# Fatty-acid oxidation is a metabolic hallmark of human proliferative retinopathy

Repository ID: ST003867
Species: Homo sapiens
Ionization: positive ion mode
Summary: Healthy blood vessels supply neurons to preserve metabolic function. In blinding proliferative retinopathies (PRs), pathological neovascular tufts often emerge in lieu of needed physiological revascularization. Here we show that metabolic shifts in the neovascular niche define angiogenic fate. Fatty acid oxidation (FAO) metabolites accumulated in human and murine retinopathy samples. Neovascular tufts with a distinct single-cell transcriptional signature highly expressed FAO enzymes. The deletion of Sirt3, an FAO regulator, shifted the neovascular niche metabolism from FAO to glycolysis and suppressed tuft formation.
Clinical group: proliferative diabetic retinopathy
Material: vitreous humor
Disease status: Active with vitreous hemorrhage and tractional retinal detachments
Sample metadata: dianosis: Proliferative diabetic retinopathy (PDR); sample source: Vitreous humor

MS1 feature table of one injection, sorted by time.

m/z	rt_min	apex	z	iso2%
97.065	2.45	3.6e5	-	-
273.254	2.45	3.3e5	-	-
208.169	2.45	3.0e5	-	-
179.143	2.45	2.8e5	-	-
365.134	2.45	2.8e5	-	-
420.192	2.45	2.7e5	1	-
347.124	2.45	2.6e5	-	-
197.154	2.45	2.4e5	-	-
354.336	2.45	2.4e5	-	-
151.148	2.45	2.4e5	-	-
250.178	2.45	2.3e5	-	-
135.117	2.45	2.3e5	-	-
329.149	2.45	2.3e5	-	-
331.129	2.45	2.3e5	-	-
438.379	2.45	2.3e5	1	-
317.113	2.45	2.1e5	-	-
81.070	2.45	2.1e5	-	-
147.117	2.45	2.1e5	-	-
243.123	2.45	1.9e5	-	-
299.139	2.45	1.7e5	-	-
302.122	2.45	1.7e5	-	-
289.249	2.45	1.6e5	-	-
207.101	2.45	1.6e5	-	-
195.138	2.45	1.6e5	-	-
227.164	2.45	1.6e5	-	-
97.101	2.45	1.6e5	-	-
170.096	2.45	1.5e5	-	-
83.085	2.45	1.5e5	-	-
377.134	2.45	1.4e5	-	-
229.193	2.45	1.4e5	-	-
161.132	2.45	1.3e5	-	-
464.182	2.45	1.3e5	-	-
209.117	2.45	1.3e5	-	-
166.086	2.45	1.3e5	-	-
294.243	2.45	1.3e5	-	-
124.084	2.45	1.3e5	-	-
635.158	2.45	1.3e5	-	-
482.228	2.45	1.3e5	-	-
496.208	2.45	1.2e5	-	-
224.092	2.45	1.1e5	-	-
178.086	2.45	1.1e5	-	-
165.164	2.45	1.1e5	-	-
313.118	2.45	1.0e5	-	-
267.159	2.45	1.0e5	-	-
137.132	2.45	1.0e5	-	-
373.139	2.45	1.0e5	-	-
266.151	2.45	1.0e5	-	-
223.988	2.46	5.7e5	-	-
180.175	2.46	2.4e5	-	-
466.410	2.46	2.4e5	1	-
229.082	2.46	2.1e5	-	-
153.055	2.46	1.8e5	-	-
468.213	2.46	1.5e5	-	-
163.148	2.46	1.2e5	-	-
191.128	2.46	1.1e5	-	-
245.175	2.46	1.0e5	-	-
200.164	2.47	1.5e6	1	-
156.040	2.47	1.2e6	-	-
206.066	2.47	5.8e5	-	-
272.258	2.47	3.9e5	-	-
183.138	2.47	3.4e5	-	-
250.056	2.47	2.1e5	-	-
165.127	2.47	2.0e5	-	-
85.065	2.47	1.5e5	-	-
116.107	2.47	1.5e5	-	-
212.164	2.47	1.6e6	1	-
207.159	2.47	1.3e6	1	34
301.118	2.47	9.7e5	-	-
199.046	2.47	6.5e5	-	-
218.154	2.47	4.8e5	1	-
230.175	2.47	4.2e5	1	-
452.394	2.47	2.5e5	-	-
333.144	2.47	2.2e5	-	-
146.045	2.47	1.4e5	-	-
182.962	2.47	1.2e5	-	-
73.065	2.48	8.4e5	-	-
131.107	2.48	3.3e5	-	-
244.227	2.49	1.4e5	-	-
203.091	2.49	1.2e5	-	-
174.051	2.50	3.7e5	-	-
124.076	2.50	2.4e5	-	-
186.149	2.50	1.8e5	-	-
217.057	2.50	1.5e5	-	-
198.149	2.52	1.0e6	1	-
152.071	2.52	3.0e5	-	-
216.159	2.53	1.7e5	-	-
424.363	2.54	2.1e5	-	-
366.067	2.54	1.6e6	1	-
210.061	2.54	1.9e5	-	-
242.175	2.54	1.8e5	-	-
384.077	2.55	1.0e6	1	-
228.086	2.55	6.0e5	-	-
123.080	2.55	3.5e5	-	-
210.076	2.55	3.2e5	-	-
212.092	2.55	1.7e5	-	-
102.091	2.56	3.6e5	-	-
348.056	2.56	3.2e5	-	-
389.033	2.56	1.1e5	-	-
173.117	2.57	3.0e5	-	-
109.101	2.58	1.6e6	1	-
330.045	2.58	1.9e5	-	-
163.042	2.59	3.2e5	-	-
181.053	2.60	7.5e5	-	-
192.050	2.60	5.8e5	1	-
174.040	2.60	3.6e5	-	-
167.020	2.60	3.1e5	-	-
383.093	2.60	1.9e5	-	-
135.101	2.61	3.7e5	-	-
127.112	2.62	1.2e5	-	-
536.165	2.63	1.3e5	-	-
361.139	2.64	6.6e5	-	-
89.071	2.64	2.2e5	-	-
466.197	2.64	1.1e5	-	-
465.190	2.65	1.6e5	-	-
531.408	2.65	1.0e5	-	-
362.143	2.67	1.5e5	-	-
171.145	2.67	1.9e5	-	-
144.102	2.67	1.6e5	-	-
72.044	2.67	1.2e5	-	-
105.033	2.67	1.1e5	-	-
100.076	2.68	1.6e6	-	-
368.082	2.68	4.5e5	1	-
216.196	2.68	3.6e5	-	-
158.117	2.68	1.5e5	-	-
122.032	2.68	1.1e5	-	-
85.076	2.69	3.6e5	-	-
188.128	2.70	2.2e5	-	-
152.107	2.70	1.6e5	-	-
185.050	2.70	1.3e5	-	-
121.028	2.71	1.4e6	-	-
177.039	2.71	9.8e5	-	-
141.018	2.71	5.8e5	1	-
196.060	2.71	5.2e5	-	-
95.013	2.71	2.5e5	-	-
180.065	2.71	2.0e5	-	-
299.149	2.71	1.9e5	-	-
245.173	2.71	1.8e5	-	-
273.168	2.72	6.7e5	1	-
142.123	2.72	3.8e5	-	-
124.112	2.72	1.4e5	-	-
135.080	2.73	6.6e5	-	-
237.006	2.73	3.0e5	-	-
298.274	2.73	1.6e5	-	-
242.126	2.74	1.9e5	-	-
199.168	2.74	1.9e5	-	-
165.076	2.74	2.4e5	-	-
251.185	2.74	2.1e5	-	-
129.018	2.74	1.7e5	-	-
255.017	2.74	1.6e5	-	-
124.076	2.76	1.5e5	-	-
149.027	2.78	1.3e5	-	-
198.076	2.79	2.9e5	1	-
129.054	2.79	2.8e5	-	-
510.436	2.79	1.0e5	1	-
189.076	2.80	2.7e5	-	-
341.997	2.80	1.7e5	-	-
211.144	2.80	1.1e5	-	-
419.975	2.80	1.1e5	-	-
228.983	2.81	1.3e5	-	-
282.082	2.83	1.6e6	-	-
265.055	2.84	2.3e5	-	-
496.421	2.85	1.8e5	1	-
123.080	2.85	1.8e5	-	-
193.143	2.86	3.2e5	1	-
117.091	2.86	2.2e5	-	-
156.102	2.86	1.6e5	-	-
283.085	2.86	1.5e5	-	-
245.095	2.87	1.6e5	-	-
197.988	2.88	4.1e5	-	-
359.160	2.88	1.7e5	1	-
211.083	2.88	1.1e5	-	-
127.050	2.90	1.6e6	-	-
234.097	2.90	2.9e5	-	-
177.055	2.90	1.4e5	-	-
85.076	2.93	2.8e5	-	-
123.079	2.93	2.5e5	-	-
200.988	2.95	3.5e5	-	-
301.004	2.95	3.3e5	-	-
153.002	2.95	1.6e5	-	-
195.032	2.95	1.2e5	-	-
123.080	2.95	1.7e5	-	-
224.030	2.95	1.3e5	-	-
152.005	2.97	2.6e5	-	-
340.106	2.97	1.1e5	-	-
196.085	2.97	1.1e5	-	-
120.011	2.98	5.6e5	-	-
295.048	2.98	5.2e5	-	-
192.032	2.98	4.5e5	-	-
366.067	2.98	2.6e5	-	-
468.389	2.98	1.7e5	1	-
224.026	3.00	1.1e5	-	-
196.091	3.01	7.7e5	-	-
181.053	3.02	4.7e5	1	-
123.080	3.02	3.3e5	-	-
123.080	3.03	1.3e5	-	-
372.129	3.04	9.0e5	1	-
277.118	3.04	2.2e5	-	-
199.063	3.05	2.1e5	-	-
173.044	3.05	1.0e5	-	-
259.092	3.08	3.7e5	1	-
197.128	3.08	2.1e5	-	-
220.112	3.09	1.4e5	-	-
165.112	3.10	1.1e5	-	-
191.055	3.10	1.0e5	-	-
200.092	3.13	4.7e5	1	-
90.055	3.13	2.4e5	-	-
465.190	3.13	1.0e5	-	-
184.097	3.14	3.9e5	1	-
144.048	3.14	1.5e5	-	-
143.118	3.14	1.2e5	-	-
202.107	3.15	1.1e6	1	-
172.097	3.15	1.5e5	-	-
218.102	3.15	1.1e5	-	-
221.115	3.15	1.1e5	-	-
133.049	3.17	2.2e5	-	-
216.147	3.17	1.3e5	-	-
259.189	3.18	6.8e5	1	-
220.113	3.18	1.5e5	-	-
123.080	3.22	1.2e5	-	-
194.048	3.22	3.9e5	-	-
246.097	3.22	1.0e5	-	-
128.071	3.23	1.6e5	-	-
214.095	3.23	1.1e5	-	-
245.077	3.24	8.6e5	-	-
114.032	3.24	1.0e5	-	-
114.055	3.25	6.7e5	-	-
132.065	3.25	1.1e5	-	-
166.053	3.26	1.0e5	-	-
194.102	3.27	1.4e5	-	-
88.039	3.28	1.7e5	-	-
130.050	3.29	2.8e5	-	-
132.102	3.29	1.2e5	-	-
98.060	3.29	2.2e5	-	-
299.269	3.29	1.4e5	1	-
347.124	3.30	4.6e5	-	-
214.084	3.30	1.1e5	-	-
318.135	3.31	3.2e5	1	-
224.092	3.32	1.1e5	-	-
174.136	3.33	1.9e5	-	-
130.086	3.35	1.4e6	-	-
182.069	3.35	1.8e5	-	-
123.080	3.35	1.2e5	-	-
142.025	3.36	6.1e5	-	-
170.081	3.38	1.6e5	-	-
184.985	3.39	6.0e5	-	-
182.081	3.41	1.0e5	-	-
152.071	3.42	1.6e5	-	-
554.463	3.42	1.2e5	-	-
399.022	3.43	1.7e5	-	-
167.056	3.44	1.5e6	-	-
123.080	3.44	1.1e5	-	-
150.068	3.45	6.5e5	-	-
152.065	3.45	2.1e5	-	-
143.959	3.45	1.4e5	-	-
231.067	3.46	2.4e5	-	-
249.078	3.46	2.1e5	-	-
99.512	3.46	1.4e5	-	-
321.044	3.46	1.3e5	-	-
166.086	3.46	1.1e5	-	-
111.020	3.47	5.0e5	-	-
142.086	3.47	4.7e5	1	-
265.108	3.47	4.5e5	1	32
540.447	3.47	1.7e5	-	-
140.996	3.47	1.6e5	-	-
369.081	3.47	1.1e5	-	-
139.988	3.48	3.0e5	-	-
174.957	3.48	1.3e5	-	-
112.018	3.49	2.1e5	-	-
141.983	3.49	1.2e5	-	-
123.080	3.49	1.1e5	-	-
214.085	3.49	1.0e5	-	-
370.078	3.49	2.0e5	-	-
144.065	3.50	2.6e5	-	-
214.085	3.50	1.1e5	-	-
272.060	3.51	1.8e5	-	-
159.046	3.51	1.5e5	-	-
192.102	3.51	1.1e5	-	-
238.107	3.52	2.6e5	1	-
86.060	3.53	8.4e5	-	-
512.416	3.53	1.2e5	-	-
208.064	3.54	2.8e5	-	-
245.983	3.54	1.3e5	-	-
146.081	3.55	3.3e5	-	-
186.981	3.55	2.3e5	-	-
116.045	3.56	3.5e5	-	-
159.051	3.56	5.3e5	-	-
254.102	3.57	1.7e5	-	-
151.006	3.60	1.4e6	-	-
344.113	3.60	1.2e5	-	-
345.110	3.61	4.6e5	-	-
74.060	3.62	8.4e5	1	-
229.082	3.63	4.4e5	-	-
351.066	3.63	1.0e5	-	-
211.071	3.63	2.9e5	-	-
156.077	3.63	1.5e5	-	-
133.049	3.64	3.9e5	-	-
197.067	3.64	1.0e5	-	-
114.055	3.66	3.9e5	-	-
248.096	3.67	1.8e5	1	-
669.180	3.68	1.5e6	1	25
614.181	3.68	6.3e5	1	-
666.132	3.68	2.3e5	-	-
697.211	3.68	1.9e5	1	28
632.171	3.68	1.8e5	1	-
667.139	3.68	1.8e5	1	28
157.061	3.68	1.8e5	-	-
649.150	3.68	1.5e5	1	-
72.348	3.68	1.0e5	-	-
482.405	3.69	1.5e5	-	-
324.146	3.70	3.1e5	1	-
208.099	3.70	3.1e5	-	-
116.053	3.70	1.7e5	-	-
115.039	3.73	2.7e5	-	-
197.128	3.73	1.3e5	-	-
227.077	3.74	1.3e5	-	-
167.056	3.76	1.2e6	1	-
137.046	3.77	1.5e5	-	-
116.071	3.78	3.3e5	-	-
129.066	3.78	1.6e5	-	-
123.080	3.79	1.0e5	-	-
228.196	3.80	1.1e6	-	-
153.041	3.80	4.1e5	-	-
206.102	3.81	1.1e5	-	-
165.066	3.82	1.2e5	-	-
598.489	3.83	1.0e5	-	-
170.081	3.84	6.1e5	1	-
124.087	3.85	1.2e6	-	-
296.115	3.85	9.5e5	1	-
90.055	3.85	4.7e5	-	-
278.104	3.85	1.2e5	-	-
400.088	3.85	1.0e5	-	-
295.118	3.86	2.3e5	-	-
584.473	3.86	1.9e5	-	-
249.023	3.86	1.1e5	-	-
123.055	3.87	1.4e6	1	-
302.071	3.87	5.6e5	1	6
262.092	3.87	2.0e5	-	-
162.076	3.88	5.6e5	-	-
97.028	3.88	3.4e5	-	-
132.065	3.88	2.4e5	-	-
301.074	3.88	1.4e5	-	-
144.065	3.89	5.1e5	-	-
169.097	3.89	4.3e5	1	-
126.055	3.89	2.2e5	-	-
241.093	3.90	3.6e5	-	-
199.082	3.96	1.9e5	-	-
556.442	3.96	1.2e5	-	-
197.988	3.97	3.7e5	-	-
183.051	3.97	2.5e5	-	-
152.100	3.97	2.0e5	-	-
171.088	3.97	1.4e5	-	-
168.123	3.98	2.0e5	-	-
130.086	3.99	2.8e5	-	-
526.431	3.99	1.6e5	1	-
185.128	3.99	1.2e5	-	-
89.060	4.00	7.8e5	-	-
200.988	4.00	2.6e5	-	-
173.078	4.00	2.4e5	-	-
213.098	4.01	5.3e5	-	-
133.086	4.01	2.8e5	-	-
185.103	4.01	1.3e5	-	-
341.997	4.02	3.3e5	1	-
250.093	4.02	2.4e5	1	-
147.065	4.02	1.0e5	-	-
151.168	4.03	7.1e5	1	-
415.211	4.04	1.3e6	1	-
369.351	4.04	2.2e5	-	-
460.269	4.04	2.1e5	-	-
111.044	4.05	1.4e5	-	-
123.080	4.05	1.1e5	-	-
288.950	4.08	1.2e5	-	-
206.066	4.08	9.9e4	-	-
349.050	4.09	1.4e5	-	-
340.047	4.13	2.5e5	-	-
642.515	4.13	1.2e5	-	-
125.034	4.14	4.8e5	-	-
199.108	4.15	3.4e5	-	-
115.050	4.15	3.3e5	-	-
121.040	4.15	2.5e5	-	-
628.499	4.15	2.1e5	1	-
245.083	4.15	1.5e5	-	-
444.056	4.16	1.7e5	-	-
141.066	4.16	1.3e5	-	-
285.047	4.16	1.0e5	-	-
86.060	4.17	5.5e5	-	-
338.050	4.17	3.1e5	-	-
147.076	4.17	2.3e5	-	-
336.053	4.17	1.7e5	-	-
267.059	4.18	1.3e6	1	-
118.086	4.18	4.0e5	-	-
80.948	4.18	2.1e5	-	-
245.070	4.18	1.3e5	-	-
214.084	4.18	1.2e5	-	-
209.051	4.18	1.0e5	-	-
217.107	4.18	6.2e5	-	-
144.065	4.18	5.8e5	1	-
116.071	4.18	4.5e5	-	-
133.061	4.18	1.7e5	-	-
169.029	4.18	1.1e5	-	-
83.060	4.19	1.5e6	-	-
